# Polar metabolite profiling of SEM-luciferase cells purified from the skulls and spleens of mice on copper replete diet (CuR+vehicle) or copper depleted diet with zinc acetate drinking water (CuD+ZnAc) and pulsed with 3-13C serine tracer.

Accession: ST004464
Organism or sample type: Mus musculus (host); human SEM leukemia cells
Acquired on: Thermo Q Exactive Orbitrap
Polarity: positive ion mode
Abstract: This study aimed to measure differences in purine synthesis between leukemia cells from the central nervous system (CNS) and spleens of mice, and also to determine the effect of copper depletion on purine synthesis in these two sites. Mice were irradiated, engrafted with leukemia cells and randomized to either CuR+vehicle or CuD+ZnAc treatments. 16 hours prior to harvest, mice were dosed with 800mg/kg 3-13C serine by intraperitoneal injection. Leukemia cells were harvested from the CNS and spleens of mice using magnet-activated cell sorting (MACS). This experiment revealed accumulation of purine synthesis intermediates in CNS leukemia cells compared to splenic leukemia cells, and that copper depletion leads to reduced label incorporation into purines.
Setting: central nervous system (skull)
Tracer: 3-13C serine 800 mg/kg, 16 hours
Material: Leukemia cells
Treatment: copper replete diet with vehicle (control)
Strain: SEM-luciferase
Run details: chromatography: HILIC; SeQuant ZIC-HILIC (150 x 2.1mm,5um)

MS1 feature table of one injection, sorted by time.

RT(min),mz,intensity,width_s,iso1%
7.34,366.097,6.2e5,16,-
7.34,229.114,5.8e5,34,-
7.34,396.373,4.9e5,24,-
7.34,117.113,3.7e5,22,-
7.34,278.078,3.4e5,20,-
7.34,232.077,3.1e5,16,-
7.34,227.180,3.1e5,83,-
7.34,204.096,2.6e5,20,-
7.34,220.115,2.5e5,11,-
7.34,355.217,2.2e5,9,-
7.34,89.107,2.1e5,8,-
7.36,205.066,8.9e5,9,-
7.36,232.038,8.4e5,17,-
7.36,177.086,5.7e5,15,-
7.36,330.115,4.2e5,11,-
7.36,214.030,4.2e5,17,-
7.36,166.070,3.3e5,22,-
7.36,168.076,3.3e5,17,-
7.36,319.050,3.1e5,14,-
7.36,397.052,3.0e5,9,-
7.36,203.137,3.0e5,28,-
7.36,250.982,2.9e5,21,-
7.36,219.054,2.2e5,18,-
7.36,721.983,2.0e5,6,-
7.38,174.075,1.2e6,17,-
7.38,171.112,9.6e5,94,-
7.38,264.071,7.5e5,14,-
7.38,202.070,7.1e5,14,-
7.38,209.075,6.5e5,18,-
7.38,90.091,6.5e5,26,-
7.38,225.068,5.6e5,16,-
7.38,308.122,4.8e5,16,-
7.38,202.034,4.6e5,14,-
7.38,227.099,4.4e5,28,-
7.38,276.186,4.1e5,64,-
7.38,301.041,3.2e5,11,-
7.38,195.060,3.1e5,11,-
7.38,257.070,3.1e5,26,-
7.38,237.103,2.8e5,13,-
7.38,245.107,2.7e5,23,-
7.38,230.023,2.6e5,24,-
7.38,317.168,2.6e5,10,-
7.38,143.117,2.5e5,7,-
7.38,160.023,2.0e5,6,-
7.38,256.088,1.9e5,9,-
7.40,293.088,1.4e6,13,-
7.40,219.094,1.3e6,14,-
7.40,375.179,1.1e6,16,-
7.40,231.093,1.1e6,16,-
7.40,250.086,8.2e5,21,-
7.40,192.086,8.0e5,11,-
7.40,291.059,6.0e5,11,-
7.40,346.108,6.0e5,17,-
7.40,190.034,6.0e5,16,-
7.40,128.070,5.8e5,22,-
7.40,173.091,5.6e5,23,-
7.40,115.038,5.5e5,14,-
7.40,208.043,3.7e5,14,-
7.40,289.045,3.4e5,15,-
7.40,268.095,2.9e5,22,-
7.40,233.061,2.7e5,8,-
7.40,342.989,2.6e5,18,-
7.40,168.065,2.1e5,88,-
7.40,116.143,2.0e5,30,-
7.40,200.175,1.7e5,16,-
7.42,219.131,1.2e6,16,-
7.42,122.096,9.2e5,123,-
7.42,328.100,7.4e5,18,-
7.42,241.125,6.3e5,23,-
7.42,81.033,5.3e5,10,-
7.42,239.134,5.1e5,22,-
7.42,214.178,4.1e5,82,-
7.42,293.075,3.9e5,14,-
7.42,193.158,2.9e5,87,-
7.42,142.049,2.1e5,17,-
7.42,165.018,1.8e5,9,-
7.43,121.068,1.4e6,7,-
7.43,201.086,2.6e5,13,-
7.45,210.059,1.1e6,14,-
7.45,336.312,5.7e5,28,-
7.45,339.031,5.1e5,22,-
7.45,715.992,3.0e5,15,-
7.45,243.043,2.9e5,15,-
7.45,373.189,2.6e5,17,-
7.47,287.034,1.4e6,26,-
7.47,345.029,1.4e6,11,-
7.47,314.073,1.3e6,11,-
7.47,296.120,1.3e6,92,-
7.47,244.185,1.1e6,86,-
7.47,207.074,9.2e5,11,-
7.47,181.037,8.1e5,23,-
7.47,146.044,7.8e5,11,-
7.47,177.039,7.3e5,18,-
7.47,307.054,7.3e5,18,-
7.47,203.054,6.5e5,15,-
7.47,261.053,6.5e5,15,-
7.47,324.053,6.2e5,14,-
7.47,156.028,5.5e5,13,-
7.47,342.087,4.9e5,14,-
7.47,550.028,4.6e5,23,-
